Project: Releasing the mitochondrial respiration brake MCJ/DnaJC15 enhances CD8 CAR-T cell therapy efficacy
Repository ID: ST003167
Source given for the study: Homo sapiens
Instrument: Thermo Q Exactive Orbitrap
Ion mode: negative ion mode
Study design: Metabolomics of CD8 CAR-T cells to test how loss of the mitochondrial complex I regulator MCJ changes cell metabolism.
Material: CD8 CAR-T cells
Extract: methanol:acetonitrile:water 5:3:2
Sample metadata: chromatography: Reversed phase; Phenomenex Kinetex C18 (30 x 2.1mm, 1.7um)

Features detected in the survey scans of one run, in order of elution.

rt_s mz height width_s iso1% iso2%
2 116.931 2.8e3 5 - -
2 157.884 1.6e3 5 - -
3 86.031 1.1e3 8 - -
3 139.039 1.6e3 9 - -
3 131.943 1.1e3 2 - -
4 185.081 1.6e3 6 - -
4 175.888 1.5e3 9 - -
4 272.861 1.7e3 7 - -
5 207.952 2.3e3 9 - -
5 181.856 1.8e3 6 - -
5 248.973 1.4e3 6 - -
5 101.923 1.2e3 7 - -
5 136.049 1.2e3 5 - -
5 189.888 1.9e3 4 - -
6 256.820 2.0e3 8 - -
6 155.886 2.0e3 6 - -
6 147.019 1.1e3 3 - -
6 192.993 1.9e3 8 - -
7 87.026 1.8e3 6 - -
7 160.885 1.6e3 7 - -
7 204.965 1.4e3 6 - -
7 127.050 2.8e3 3 - -
7 143.898 2.0e3 5 - -
7 208.939 1.7e3 7 - -
7 637.141 1.6e3 6 - -
7 189.007 1.5e3 3 - -
8 316.890 2.7e3 5 - -
8 127.033 1.6e3 4 - -
8 81.044 1.5e3 7 - -
8 190.949 1.4e3 5 - -
8 239.059 1.4e3 5 - -
9 150.933 1.7e3 3 - -
9 256.846 1.4e3 4 - -
9 85.064 1.1e3 4 - -
9 264.821 2.1e3 2 - -
9 166.061 1.2e3 8 - -
10 116.933 3.0e3 3 - -
10 202.026 2.0e3 3 - -
10 85.998 1.9e3 6 - -
10 141.066 1.7e3 3 - -
10 144.897 1.4e3 6 - -
10 174.887 1.3e3 3 - -
10 198.864 2.1e3 3 - -
10 192.889 2.0e3 5 - -
10 67.029 1.8e3 6 - -
10 238.975 1.4e3 3 - -
10 190.858 1.3e3 5 - -
17 192.928 2.5e3 3 - -
18 224.953 3.1e3 3 - -
18 123.910 2.6e3 3 - -
18 133.977 2.2e3 3 - -
18 150.933 2.8e3 4 - -
18 164.931 2.5e3 5 - -
19 168.042 3.0e3 4 - -
19 171.065 2.6e3 3 - -
19 96.019 2.4e3 12 - -
19 125.059 2.1e3 17 - -
19 143.914 1.6e3 4 - -
20 135.049 1.6e3 4 - -
20 126.018 1.3e3 8 - -
20 124.003 1.9e3 7 - -
21 562.906 2.4e3 7 - -
21 527.970 2.2e3 8 - -
21 701.154 1.6e3 3 - -
21 156.066 1.3e3 6 - -
21 521.983 2.7e3 8 - -
21 150.982 2.5e3 6 - -
21 402.995 2.4e3 9 - -
21 280.450 2.0e3 6 - -
21 100.990 1.8e3 6 - -
21 339.992 1.5e3 6 - -
22 197.894 3.1e3 3 - -
22 97.039 2.8e3 13 - -
22 561.907 2.5e3 6 - -
22 155.107 1.8e3 6 - -
22 215.009 1.5e3 3 - -
22 176.858 2.6e3 8 - -
23 166.013 2.8e3 4 - -
23 314.905 1.8e3 5 - -
23 268.942 1.6e3 8 - -
23 281.108 1.6e3 3 - -
23 180.855 1.5e3 8 - -
23 158.089 1.4e3 9 - -
23 153.091 1.2e3 3 - -
24 118.898 3.1e3 7 - -
24 236.817 1.6e3 4 - -
24 198.959 1.5e3 4 - -
24 263.036 1.4e3 3 - -
24 196.902 2.6e3 6 - -
24 93.033 1.5e3 5 - -
25 260.892 2.9e3 4 - -
25 192.910 2.8e3 10 - -
25 272.883 1.8e3 5 - -
25 92.024 2.6e3 10 - -
25 318.876 2.2e3 8 - -
25 127.075 2.0e3 7 - -
25 211.850 1.5e3 5 - -
25 213.149 1.4e3 6 - -
25 118.917 1.3e3 6 - -
25 250.144 1.2e3 7 - -
25 120.895 1.0e3 5 - -
26 198.905 1.9e3 7 - -
26 122.034 1.1e3 5 - -
26 210.848 2.8e3 8 - -
26 218.852 2.3e3 8 - -
26 189.006 2.0e3 6 - -
26 208.848 1.7e3 7 - -
26 158.060 1.4e3 5 - -
26 199.850 1.4e3 4 - -
26 284.267 1.1e3 4 - -
27 214.859 2.9e3 3 - -
27 202.903 2.8e3 5 - -
27 113.034 2.3e3 10 - -
27 152.885 1.6e3 6 - -
27 240.870 1.4e3 5 - -
27 134.035 1.2e3 9 - -
27 161.885 1.1e3 3 - -
27 182.856 2.2e3 7 - -
27 282.957 2.0e3 10 - -
27 147.019 1.7e3 11 - -
28 209.849 2.7e3 3 - -
28 179.859 2.6e3 5 - -
28 172.993 2.6e3 9 - -
28 115.050 1.9e3 9 - -
28 178.965 1.8e3 4 - -
28 206.850 1.8e3 7 - -
28 212.849 2.8e3 6 - -
28 204.903 2.8e3 6 - -
29 201.904 2.0e3 5 - -
29 214.945 1.9e3 6 - -
29 179.034 2.6e3 3 - -
29 115.019 1.6e3 8 - -
30 188.010 2.2e3 3 - -
30 125.096 2.8e3 12 - -
31 158.060 2.8e3 6 - -
31 227.128 2.7e3 5 - -
31 167.070 2.5e3 10 - -
31 163.075 2.1e3 6 - -
31 257.139 1.6e3 3 - -
31 91.029 1.4e3 9 - -
31 125.045 1.1e3 4 - -
31 118.028 2.6e3 17 - -
31 162.930 2.2e3 5 - -
31 626.264 2.1e3 5 - -
31 109.028 2.1e3 14 - -
31 271.155 1.4e3 2 - -
32 134.024 2.4e3 13 - -
32 640.279 1.6e3 6 - -
32 126.018 1.6e3 5 - -
32 74.031 1.6e3 13 - -
32 162.055 2.0e3 7 - -
32 139.014 1.4e3 5 - -
33 161.934 2.7e3 5 - -
33 181.086 2.6e3 13 - -
33 153.091 2.2e3 9 - -
33 715.169 3.1e3 16 - -
33 141.054 2.8e3 31 - -
33 214.874 2.4e3 11 - -
33 701.154 2.1e3 7 - -
33 270.862 1.3e3 4 - -
34 573.129 2.7e3 9 - -
34 197.118 2.5e3 14 - -
34 201.037 2.0e3 3 - -
34 148.979 2.0e3 3 - -
34 124.904 1.8e3 4 - -
35 187.041 2.6e3 11 - -
35 127.075 1.9e3 12 - -
35 211.929 1.9e3 6 - -
35 85.064 1.6e3 9 - -
35 115.928 2.1e3 8 - -
35 149.944 1.9e3 4 - -
35 115.883 1.9e3 7 - -
36 234.820 2.9e3 9 - -
36 443.141 2.9e3 2 - -
36 191.857 1.9e3 2 - -
36 168.102 1.8e3 6 - -
36 124.003 1.7e3 4 - -
36 69.008 1.4e3 4 - -
36 140.070 1.3e3 8 - -
36 143.867 3.1e3 3 - -
37 419.151 2.7e3 4 - -
37 161.935 2.6e3 6 - -
38 174.886 2.6e3 27 - -
38 223.840 2.1e3 6 - -
38 124.904 2.6e3 14 - -
38 113.034 2.5e3 12 - -
38 157.011 2.2e3 12 - -
38 160.938 1.5e3 2 - -
39 93.033 2.3e3 4 - -
39 102.055 2.2e3 5 - -
39 236.976 1.5e3 2 - -
39 147.019 2.9e3 17 - -
39 143.943 2.0e3 7 - -
39 162.865 1.8e3 4 - -
40 144.065 3.0e3 16 - -
40 138.066 1.5e3 5 - -
40 330.291 1.4e3 4 - -
41 186.886 2.8e3 15 - -
41 151.050 2.0e3 8 - -
41 118.931 1.9e3 3 - -
41 171.065 2.5e3 21 - -
41 235.979 1.7e3 13 - -
42 190.899 2.6e3 18 - -
42 203.022 2.2e3 4 - -
42 295.228 2.1e3 8 - -
42 677.549 1.9e3 5 - -
42 115.002 1.6e3 5 - -
42 132.091 1.8e3 9 - -
43 511.359 2.4e3 11 - -
43 127.033 2.3e3 5 - -
43 481.302 2.3e3 15 - -
43 445.239 2.3e3 6 - -
43 453.271 3.1e3 11 - -
43 687.578 3.0e3 11 - -
43 533.351 2.7e3 11 - -
43 192.066 1.6e3 8 - -
44 832.677 2.8e3 10 - -
44 191.858 2.3e3 10 - -
44 618.484 2.2e3 8 - -
44 193.035 2.2e3 8 - -
44 570.104 2.1e3 5 - -
44 115.019 1.8e3 3 - -
44 115.885 1.6e3 4 - -
44 421.281 2.7e3 8 - -
44 139.014 2.3e3 13 - -
44 788.672 2.2e3 8 - -
45 180.066 2.0e3 7 - -
45 115.928 1.6e3 6 - -
45 177.844 2.8e3 11 - -
45 209.004 2.8e3 8 - -
45 330.291 2.6e3 12 - -
45 236.105 2.3e3 8 - -
45 211.929 2.2e3 10 - -
45 930.769 2.2e3 5 - -
45 172.829 1.9e3 7 - -
45 823.646 1.9e3 3 - -
45 143.867 1.8e3 6 - -
45 225.025 1.4e3 4 - -
45 199.097 1.4e3 5 - -
46 568.107 2.6e3 4 - -
46 130.938 2.1e3 9 - -
46 138.055 2.1e3 4 - -
46 111.030 1.8e3 5 - -
46 126.018 2.4e3 6 - -
47 152.883 3.0e3 17 - -
47 327.233 2.5e3 3 - -
47 112.046 2.9e3 9 - -
47 270.798 2.5e3 16 - -
47 702.596 2.2e3 8 - -
47 203.022 1.8e3 7 - -
48 748.481 2.9e3 7 - -
48 266.804 2.7e3 9 - -
48 306.200 2.6e3 5 - -
48 178.071 2.5e3 11 - -
48 141.927 2.0e3 9 - -
48 159.941 1.8e3 6 - -
48 92.973 1.6e3 8 - -
48 198.088 2.4e3 8 - -
48 152.045 1.2e3 4 - -
50 126.018 1.9e3 9 - -
50 194.988 1.6e3 4 - -
50 124.003 1.3e3 2 - -
50 429.213 3.1e3 17 - -
50 127.048 1.9e3 7 - -
51 259.936 1.5e3 4 - -
51 212.839 1.4e3 5 - -
51 125.872 2.2e3 5 - -
51 263.994 2.1e3 6 - -
51 115.002 1.7e3 3 - -
52 96.968 1.8e3 2 - -
52 130.928 1.8e3 2 - -
52 96.959 1.5e3 3 - -
52 161.913 2.9e3 28 - -
52 163.039 1.7e3 5 - -
53 295.780 2.3e3 11 - -
53 92.024 1.6e3 6 - -
53 110.999 1.6e3 6 - -
53 185.968 1.5e3 8 - -
53 98.905 2.0e3 6 - -
54 105.959 2.3e3 12 - -
54 198.975 1.8e3 4 - -
54 616.234 1.7e3 6 - -
54 147.019 1.6e3 3 - -
54 203.798 2.2e3 18 - -
54 724.481 2.0e3 5 - -
55 593.373 2.2e3 7 - -
55 130.058 1.6e3 4 - -
55 313.880 2.2e3 5 - -
55 154.050 2.2e3 6 - -
55 233.861 2.0e3 17 - -
55 92.973 1.5e3 3 - -
56 535.407 2.4e3 4 - -
56 221.852 2.1e3 5 - -
56 931.769 1.8e3 5 - -
56 168.831 1.6e3 5 - -
56 823.645 2.8e3 10 - -
56 687.579 2.4e3 5 - -
56 236.105 2.2e3 8 - -
56 618.484 2.2e3 8 - -
56 203.022 1.6e3 3 - -
56 156.065 1.5e3 4 - -
56 208.072 1.3e3 3 - -
57 511.359 2.2e3 7 - -
57 163.003 1.3e3 5 - -
57 177.844 2.0e3 4 - -
58 917.621 1.8e3 4 - -
58 510.364 2.4e3 7 - -
59 178.814 1.7e3 3 - -
59 845.692 1.7e3 6 - -
